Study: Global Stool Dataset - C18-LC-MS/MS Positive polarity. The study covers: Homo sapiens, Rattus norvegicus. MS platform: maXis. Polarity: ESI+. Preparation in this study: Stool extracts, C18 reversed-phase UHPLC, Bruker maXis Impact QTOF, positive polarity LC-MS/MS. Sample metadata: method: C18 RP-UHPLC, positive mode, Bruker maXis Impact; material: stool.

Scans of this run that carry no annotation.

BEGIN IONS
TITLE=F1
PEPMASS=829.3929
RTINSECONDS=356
250.156 100
829.392 25
251.159 20
356.196 19
338.186 15
310.190 12
293.129 8
146.060 7
120.080 6
312.208 6
339.188 5
357.199 5
723.351 5
222.157 5
474.203 4
311.194 4
END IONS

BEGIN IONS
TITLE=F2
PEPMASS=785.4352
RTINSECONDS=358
227.175 100
199.180 70
326.243 56
327.244 29
425.309 25
136.077 21
312.225 17
491.246 16
228.181 15
199.143 13
120.078 13
376.221 13
213.159 13
200.181 13
180.103 12
249.155 11
256.145 10
489.308 10
669.350 10
166.086 10
482.248 10
698.369 9
159.090 9
284.134 9
469.251 9
316.157 9
475.291 8
444.286 8
END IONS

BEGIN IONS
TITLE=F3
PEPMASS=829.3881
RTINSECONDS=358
250.154 100
338.186 24
829.391 21
180.101 16
251.156 15
356.197 14
293.126 10
120.081 9
407.083 9
355.125 9
310.189 8
303.169 7
166.085 7
339.185 7
121.084 7
425.096 6
474.205 6
357.201 6
159.114 6
289.156 5
252.158 5
723.342 5
211.146 5
146.062 5
147.112 5
243.138 5
316.156 5
342.197 5
END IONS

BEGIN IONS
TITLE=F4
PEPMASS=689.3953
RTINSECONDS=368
492.306 100
162.075 70
339.263 41
493.309 37
144.064 15
510.316 14
340.268 11
689.396 10
126.053 10
180.091 9
236.090 9
321.254 9
96.044 9
229.156 9
494.316 8
382.201 7
163.078 7
136.039 6
215.177 6
159.090 6
396.212 6
211.146 6
147.115 6
303.167 5
135.119 5
243.171 5
322.259 5
330.162 5
END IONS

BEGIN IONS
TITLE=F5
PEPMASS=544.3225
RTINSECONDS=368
337.250 100
490.291 80
236.090 50
319.239 41
213.162 31
491.294 27
218.080 27
338.253 24
199.146 23
227.177 23
159.115 20
154.048 19
136.039 18
295.239 18
227.141 18
241.193 17
209.131 16
173.131 14
119.084 13
171.116 12
157.100 12
185.131 12
147.115 12
293.224 12
161.131 12
175.147 12
225.162 11
320.244 11
END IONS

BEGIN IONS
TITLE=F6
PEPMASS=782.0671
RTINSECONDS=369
136.075 100
129.101 76
201.120 66
738.371 51
260.143 39
490.299 31
739.375 30
197.163 29
782.069 28
206.096 27
269.116 26
301.150 26
330.121 26
182.074 25
267.107 25
302.159 25
229.119 24
626.289 24
451.186 24
328.150 23
421.194 23
625.288 23
104.050 23
507.205 23
740.383 23
189.126 23
240.129 23
255.138 23
END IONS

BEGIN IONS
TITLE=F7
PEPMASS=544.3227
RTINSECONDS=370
337.249 100
490.291 67
236.089 59
319.239 38
213.161 32
338.253 27
218.079 26
491.294 25
199.147 24
136.038 24
159.115 22
227.141 22
295.239 22
227.177 21
147.116 19
154.048 18
133.100 16
161.132 15
241.193 14
225.162 14
145.100 14
211.146 14
185.130 13
209.131 13
157.099 13
229.157 13
355.259 12
171.115 12
END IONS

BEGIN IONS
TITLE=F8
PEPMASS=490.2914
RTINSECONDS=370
430.326 100
412.317 55
273.219 50
161.129 34
383.291 32
133.103 26
171.114 25
432.334 24
274.220 22
180.100 22
185.129 22
166.091 19
256.210 19
145.098 18
255.204 18
431.334 17
278.145 17
107.088 16
130.083 16
205.115 16
166.050 16
213.163 15
135.116 15
488.309 15
472.333 14
291.138 14
147.115 14
301.161 14
END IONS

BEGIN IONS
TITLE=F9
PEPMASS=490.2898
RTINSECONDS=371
430.326 100
273.218 80
412.317 51
161.131 33
431.328 32
383.288 26
413.317 22
472.335 18
255.208 14
165.091 13
180.099 12
133.100 10
274.224 10
384.295 9
145.099 9
121.063 9
201.160 8
256.214 8
164.105 8
161.093 8
179.104 7
178.120 7
197.125 7
156.097 7
124.072 6
401.300 6
191.143 6
201.120 6
END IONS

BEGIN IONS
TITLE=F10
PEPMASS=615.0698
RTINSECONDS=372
136.073 100
201.121 91
129.102 69
183.110 56
229.117 46
180.100 45
231.098 26
251.104 23
301.152 22
395.197 22
378.175 22
197.128 21
202.124 20
260.140 20
185.127 20
303.167 18
263.135 18
162.077 18
181.103 17
596.317 17
249.156 17
269.116 17
524.241 17
395.225 15
380.150 15
529.205 15
194.058 15
230.121 15
END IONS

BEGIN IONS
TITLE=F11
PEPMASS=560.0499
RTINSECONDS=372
136.075 100
180.098 66
201.123 65
175.118 53
129.101 47
405.207 30
229.156 28
303.169 26
304.155 26
255.111 24
288.127 23
446.255 21
260.142 21
154.057 20
130.105 19
291.189 19
335.235 18
301.154 18
329.149 18
176.092 17
112.087 17
227.101 17
522.148 17
229.118 16
251.105 16
112.117 16
381.168 16
558.311 16
END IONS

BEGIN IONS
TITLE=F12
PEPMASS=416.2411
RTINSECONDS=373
302.138 100
132.010 63
109.099 34
135.080 34
151.113 34
277.209 33
147.113 31
180.102 30
229.129 28
279.227 26
135.112 24
295.220 23
131.015 22
195.116 22
121.101 22
304.135 22
219.136 21
416.244 21
280.237 21
241.089 20
237.185 20
93.068 19
252.143 19
97.062 19
141.088 19
133.103 18
237.119 18
350.075 18
END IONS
